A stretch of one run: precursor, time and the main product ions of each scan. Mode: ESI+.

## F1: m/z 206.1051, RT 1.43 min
144.079:4 146.060:20 159.092:6 188.072:100 189.074:16

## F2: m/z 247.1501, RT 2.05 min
130.051:4 143.070:5 144.082:6 146.059:17 188.070:100 189.072:7 204.962:6

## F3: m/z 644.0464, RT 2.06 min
127.081:100 175.118:82 394.961:42 510.834:49 519.629:53 557.948:44 560.849:47 563.875:49 600.054:53 622.051:78 629.184:93

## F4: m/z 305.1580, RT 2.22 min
266.922:7 269.745:4 286.184:4 305.160:100

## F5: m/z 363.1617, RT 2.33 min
125.038:8 172.883:7 206.924:8 218.067:5 218.957:4 249.111:8 250.938:7 279.979:8 280.308:4 287.130:9 296.896:8 302.892:6 305.158:13 319.061:6 327.113:11 361.228:14 363.163:100

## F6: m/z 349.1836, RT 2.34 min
82.943:10 145.048:7 211.964:7 229.004:6 236.931:7 244.977:6 271.051:7 304.021:4 349.183:100

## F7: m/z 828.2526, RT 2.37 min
80.952:9 106.051:10 211.101:9 227.069:10 236.140:8 240.141:15 244.136:13 246.134:9 269.122:11 340.798:9 388.957:9 424.137:12 502.527:9 524.321:10 585.237:15 587.130:10 619.264:9 625.240:9 635.200:10 649.826:10 705.464:8 713.619:11 717.637:11 745.894:9 773.887:14 779.908:16 783.599:15 784.556:9 798.442:8 808.981:12 810.601:11 810.745:9 821.087:12 821.416:10 828.255:100

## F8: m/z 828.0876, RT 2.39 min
129.102:22 213.083:6 216.134:13 226.124:15 258.102:9 284.123:10 344.186:6 468.218:8 503.230:6 515.732:6 585.246:9 619.306:11 624.367:7 624.661:6 644.998:7 670.311:6 696.343:6 702.165:6 702.739:8 716.319:6 739.084:7 745.891:7 780.248:8 783.396:12 792.794:7 803.255:6 805.671:6 810.753:6 823.666:8 825.094:6 826.222:10 826.446:7 828.090:100

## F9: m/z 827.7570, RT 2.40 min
129.103:66 135.008:40 212.104:56 240.133:52 244.127:50 257.197:42 308.152:44 361.132:53 442.246:40 456.171:44 469.060:40 559.755:43 602.861:49 604.296:45 644.013:54 726.074:42 762.387:53 763.447:50 765.072:64 773.645:42 774.646:45 776.872:45 784.104:42 787.007:44 792.935:59 810.396:43 810.578:46 810.797:51 823.626:45 824.697:50 825.257:100 825.580:52 827.762:61

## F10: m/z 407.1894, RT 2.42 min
116.955:7 131.070:9 235.984:7 238.127:10 272.870:4 290.153:8 291.070:7 312.240:7 336.921:6 349.185:10 378.028:5 382.970:6 387.059:6 407.188:100

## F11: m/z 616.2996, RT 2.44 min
117.060:25 176.069:25 186.966:31 190.966:20 199.111:41 246.916:20 249.899:29 268.981:19 269.936:32 270.997:31 272.180:23 286.118:30 292.930:36 332.937:27 349.962:26 354.132:20 400.137:21 412.970:25 422.944:36 422.995:29 478.011:53 478.910:25 478.954:19 483.003:25 488.977:19 524.955:21 524.997:20 534.788:30 540.006:100 570.812:20 580.992:20 584.728:25 587.984:30 593.998:32 610.630:25 613.861:22

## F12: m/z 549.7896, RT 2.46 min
99.043:6 110.072:7 169.077:5 181.074:5 199.069:6 202.091:3 216.103:9 216.132:5 225.104:6 261.112:4 279.122:6 293.022:5 317.118:4 322.119:4 323.132:4 324.124:4 324.148:4 337.021:3 339.135:7 345.008:6 356.016:4 367.256:6 401.305:4 403.156:6 403.230:4 425.922:4 426.917:7 433.009:5 463.741:5 475.037:4 494.006:3 495.806:5 506.859:4 547.230:4 547.650:6 549.787:100

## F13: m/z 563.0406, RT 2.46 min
156.017:8 237.004:5 293.015:100 294.018:11 295.010:31 315.001:5 316.002:4 353.037:7 394.991:8 442.993:6 469.008:5 477.978:8 490.974:6 510.875:5 539.884:8 543.097:4 549.028:5 549.167:5

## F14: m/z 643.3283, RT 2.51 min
120.078:83 128.838:88 176.035:95 218.087:100 218.956:80 246.110:93 286.238:78 345.141:63 361.186:85 374.921:88 432.837:51 458.052:80 459.194:41 482.926:46 508.775:41 513.791:76 514.262:85 528.905:68 551.714:76 562.908:46 582.907:80 609.977:59 610.367:41 612.782:39 630.963:85 639.997:51 641.265:85

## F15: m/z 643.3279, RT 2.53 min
112.085:29 214.124:20 232.987:25 235.092:30 276.971:36 327.200:24 340.119:22 371.215:28 404.932:24 409.981:30 413.155:45 415.195:30 419.949:26 420.231:32 426.982:24 468.927:16 480.897:24 484.944:21 495.773:36 503.828:22 513.279:33 513.792:100 513.973:19 530.066:33 538.818:23 538.988:20 547.223:41 550.231:35 552.959:19 581.248:31 584.996:23 588.906:26 599.084:32 618.978:39 629.275:19

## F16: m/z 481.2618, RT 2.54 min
86.096:5 132.105:8 160.118:6 167.092:6 205.097:6 228.089:5 240.108:6 252.952:8 277.979:5 278.125:3 307.976:7 316.033:3 332.939:4 348.895:3 373.003:6 382.085:6 391.241:6 411.915:6 419.002:5 421.113:5 432.851:4 436.205:5 451.987:6 452.838:5 460.957:6 481.262:100

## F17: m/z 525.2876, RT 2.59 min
132.106:4 140.069:4 194.103:3 232.984:10 271.061:2 285.084:2 336.942:2 366.965:3 371.908:2 373.206:2 376.893:2 389.076:2 395.483:3 396.929:2 419.036:2 442.469:3 456.086:3 458.516:3 466.182:2 509.145:2 516.198:5 521.937:2 522.312:3 523.237:2 525.289:100

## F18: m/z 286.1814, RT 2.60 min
91.053:17 161.100:7 163.005:10 178.122:11 179.124:5 181.101:8 182.104:12 228.944:5 260.939:11 262.998:5 267.985:6 280.953:10 286.183:100

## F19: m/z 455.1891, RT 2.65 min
196.939:7 220.964:5 239.091:100 241.085:8 250.053:12 260.129:5 291.007:8 299.016:6 310.107:5 315.140:5 334.736:7 354.897:6 356.907:8 428.091:6 430.896:6 450.237:7

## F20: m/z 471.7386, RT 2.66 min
86.095:100 132.103:51 133.104:9 165.084:13 166.068:14 170.056:12 173.127:9 199.070:8 200.935:9 201.129:10 204.029:10 216.102:9 224.123:9 245.193:8 246.105:9 273.100:7 296.155:8 297.163:7 316.126:14 324.149:22 340.126:9 341.160:10 353.154:8 378.018:8 385.136:8 387.132:7 396.749:9 397.188:29 426.199:8 436.980:10 463.242:7 464.526:8

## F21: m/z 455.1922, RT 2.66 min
166.086:8 194.090:6 210.128:7 224.936:8 237.885:4 239.043:6 239.093:100 240.094:9 241.783:9 263.139:45 264.149:8 265.148:6 269.125:9 286.128:7 286.157:7 316.970:8 321.684:12 347.691:11 350.184:7 361.198:8 368.942:7 369.160:7 370.194:8 370.891:9 373.970:10 380.242:8 392.910:9 399.214:7 408.245:17 423.171:8 434.993:8 438.270:6 443.737:28 445.237:9 452.736:14

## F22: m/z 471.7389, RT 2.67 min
83.024:21 86.093:63 87.101:18 132.101:100 184.002:16 224.111:16 245.184:80 275.186:30 288.139:41 289.068:27 296.155:65 299.103:16 299.154:31 300.986:18 306.128:19 314.852:22 316.130:22 324.148:78 327.127:16 350.651:28 354.008:16 375.156:16 385.928:24 386.997:26 387.403:20 390.000:16 420.022:19 423.521:32 435.938:22 442.203:41 457.306:18 468.175:20

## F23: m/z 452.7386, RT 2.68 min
112.074:12 120.079:14 127.026:9 134.018:11 157.117:11 194.121:12 196.113:10 205.124:13 237.136:12 239.092:10 250.131:11 251.986:12 263.141:100 264.131:13 271.969:11 312.669:21 312.973:15 321.211:9 322.184:15 329.087:13 341.980:11 359.239:9 361.699:12 370.202:30 372.201:9 372.845:9 375.149:14 379.286:20 385.904:14 391.205:13 414.380:11 417.495:12 427.092:14 435.329:18 444.226:22 452.741:46

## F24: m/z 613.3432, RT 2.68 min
132.075:10 136.078:8 217.135:7 220.933:6 299.108:5 302.112:8 313.051:9 323.050:12 358.025:8 359.038:9 400.782:6 403.015:7 432.979:7 436.475:4 436.797:6 475.100:7 481.043:7 484.520:8 490.092:8 492.902:8 511.061:7 546.541:10 558.013:11 570.185:11 611.816:12 613.344:100

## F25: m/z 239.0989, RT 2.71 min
105.072:12 115.931:11 116.063:14 165.058:10 179.070:100 193.086:62 194.091:27 195.091:9 204.077:6 221.076:7 233.027:9

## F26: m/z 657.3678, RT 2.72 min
82.944:11 200.976:8 213.137:7 271.119:10 281.146:9 296.971:11 300.135:5 303.017:11 319.112:10 320.967:5 323.051:7 332.845:10 356.799:9 393.103:11 395.426:8 428.946:6 433.060:7 465.870:11 480.120:7 528.895:7 539.904:9 540.752:7 548.054:5 569.313:8 572.664:9 577.911:7 583.172:9 596.285:7 599.064:10 633.800:10 642.008:8 651.989:6 655.344:6 657.360:100

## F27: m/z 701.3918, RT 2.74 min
86.097:14 128.103:11 132.992:7 180.216:6 236.871:8 242.104:6 256.929:4 310.966:7 324.906:6 326.967:8 379.196:5 392.737:6 400.981:5 492.961:5 531.164:4 537.057:9 558.740:7 560.751:5 582.953:7 600.842:7 612.829:6 615.802:10 634.247:5 638.007:8 638.850:7 643.004:7 643.602:18 644.015:81 645.002:10 655.133:4 685.260:5 696.785:6 699.317:14 701.392:100

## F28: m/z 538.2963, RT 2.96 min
177.115:7 222.821:8 261.057:6 346.675:11 353.757:6 358.104:7 379.329:10 389.905:7 404.903:9 407.933:6 409.171:9 413.048:4 421.442:10 432.950:6 434.328:8 448.804:6 450.957:6 461.159:5 475.129:6 481.137:8 489.460:5 496.988:7 515.170:7 517.863:9 521.247:7 535.794:9 536.235:5 538.295:100

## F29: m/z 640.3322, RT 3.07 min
161.134:41 192.937:29 215.073:25 217.987:25 241.164:33 253.157:23 298.957:24 304.202:20 307.246:25 325.254:59 326.255:50 327.775:29 343.092:33 353.259:38 369.250:26 369.870:44 387.921:41 393.151:25 414.037:22 416.167:38 444.083:24 444.841:46 464.301:89 465.307:100 466.308:26 525.544:23 547.165:27 547.615:42 548.134:22 572.301:32 579.004:26 579.614:21 580.232:34 593.193:22 594.305:29 612.699:26

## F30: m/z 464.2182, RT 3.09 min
89.057:3 138.059:3 144.078:3 168.069:3 175.073:3 203.069:4 221.088:2 238.101:3 258.924:3 271.206:2 273.109:2 288.162:13 297.123:17 298.130:11 299.127:3 317.158:3 318.918:3 318.940:2 333.180:2 341.091:2 346.168:2 346.966:3 376.162:3 385.971:3 386.184:3 390.952:2 392.085:3 394.994:2 399.961:3 401.029:2 406.205:2 413.981:3 446.207:3 447.242:5 451.827:2 464.221:100

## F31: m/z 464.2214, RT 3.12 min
180.949:6 185.106:9 189.162:6 203.075:14 207.096:5 209.078:5 213.157:6 213.979:5 237.145:6 253.134:5 253.195:8 267.064:5 270.097:6 275.930:5 280.901:5 288.162:10 291.155:7 294.098:8 297.126:34 298.125:6 298.173:6 299.130:12 319.091:14 338.023:5 344.427:20 355.263:7 375.320:7 403.909:5 404.194:13 412.290:8 423.090:6 447.214:8 448.218:5 450.193:6 460.134:4 464.221:100

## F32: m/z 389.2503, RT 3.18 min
185.010:10 210.181:5 216.993:14 250.150:9 252.904:5 264.957:7 268.983:7 277.135:8 283.032:11 284.910:6 290.923:6 303.894:8 305.006:7 324.958:7 331.929:8 332.919:5 333.163:11 347.964:6 386.077:6 389.254:100

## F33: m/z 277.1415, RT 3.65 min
175.000:5 230.954:4 240.913:4 275.278:25 277.140:100

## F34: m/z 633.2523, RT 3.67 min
132.088:9 164.099:8 195.030:9 197.111:9 202.163:9 238.852:7 240.094:7 257.093:8 278.912:12 283.100:9 285.120:11 286.131:20 299.139:100 300.150:13 301.146:20 301.921:8 325.120:10 353.140:9 379.161:10 408.131:8 411.153:17 428.152:8 429.177:12 456.339:8 468.195:9 474.769:8 476.179:12 490.826:10 532.179:11 570.241:9 573.022:10 593.229:8 615.240:8 630.176:10 631.230:10 633.257:97

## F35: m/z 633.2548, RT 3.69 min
84.081:3 160.908:3 189.104:4 190.085:5 201.089:3 207.117:3 210.097:3 239.116:6 243.135:4 255.103:3 281.128:3 285.135:3 286.130:5 299.104:4 299.140:39 300.148:5 315.098:4 315.141:6 325.117:3 327.130:4 338.156:3 345.143:5 393.161:3 424.139:3 427.144:9 429.166:5 457.356:3 464.182:3 538.213:3 545.606:3 552.203:3 554.492:3 594.977:3 615.252:3 631.245:3 633.255:100

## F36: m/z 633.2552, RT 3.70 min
195.958:8 199.025:7 216.090:7 230.097:6 238.087:7 248.090:6 255.213:6 284.118:7 285.116:12 286.135:8 299.001:7 299.139:73 300.145:21 301.134:8 324.129:6 341.217:5 419.194:7 425.339:5 427.162:6 429.163:15 430.173:7 455.041:7 455.150:6 459.343:6 499.281:7 506.283:6 515.233:7 570.244:6 578.660:8 588.171:6 609.338:6 616.965:7 630.367:7 631.232:6 631.347:9 633.254:100

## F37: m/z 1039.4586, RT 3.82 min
120.079:14 126.054:23 136.068:7 186.079:8 197.052:8 204.088:16 249.124:8 274.096:18 355.195:12 366.141:15 531.224:100 532.224:32 758.675:11 928.198:7 930.181:8 938.799:8 968.838:9 981.389:7 983.911:8 994.141:8 995.705:7 999.323:7 1003.623:8 1011.345:10 1015.963:8 1024.489:10 1024.729:7 1026.605:9 1032.059:7

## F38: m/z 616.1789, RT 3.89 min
177.112:2 194.072:3 240.037:3 294.942:3 296.993:4 298.136:3 305.244:3 323.272:3 331.953:3 354.276:3 364.924:3 399.024:3 399.168:3 401.212:3 404.495:3 406.167:3 432.208:3 441.271:3 463.191:3 472.994:3 477.172:3 484.222:3 498.149:7 513.681:3 523.169:3 543.147:3 557.164:14 558.158:4 565.875:3 577.037:3 599.250:4 603.102:4 613.228:4 614.027:4 614.217:3 616.177:100

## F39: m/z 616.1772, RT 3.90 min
164.922:2 218.005:1 225.084:2 232.853:1 245.909:1 299.141:1 331.955:2 349.960:1 351.180:1 399.078:1 420.892:1 441.766:1 460.190:1 462.202:2 498.143:6 499.150:3 521.111:1 540.005:2 541.005:1 552.827:2 555.166:4 557.101:1 557.169:17 558.163:6 559.167:2 574.213:1 581.249:2 583.281:1 590.649:1 591.096:1 591.851:1 598.160:1 599.256:2 609.344:1 614.177:9 616.176:100

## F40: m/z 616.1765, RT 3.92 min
142.939:1 164.922:1 187.969:1 204.973:1 243.936:1 247.912:1 289.956:1 299.142:2 306.950:1 323.994:1 418.152:1 453.833:1 469.069:1 480.209:1 480.285:1 495.192:1 497.136:1 498.148:10 498.988:1 499.035:1 499.151:1 518.982:1 534.087:1 544.092:1 544.175:1 555.158:2 556.066:1 557.165:19 558.169:8 559.164:1 560.178:1 598.311:1 599.251:2 606.704:1 614.181:5 616.177:100

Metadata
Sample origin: Homo sapiens
Acquired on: maXis
Preparation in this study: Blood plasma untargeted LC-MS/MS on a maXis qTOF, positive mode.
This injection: clinical group: before antibiotics; material: blood plasma; time: 030 min after dosing; treatment: probe drugs (omeprazole, dextromethorphan, caffeine, midazolam); method: LC-MS/MS positive mode maXis
Title: INN - Drug Metabolism Blood
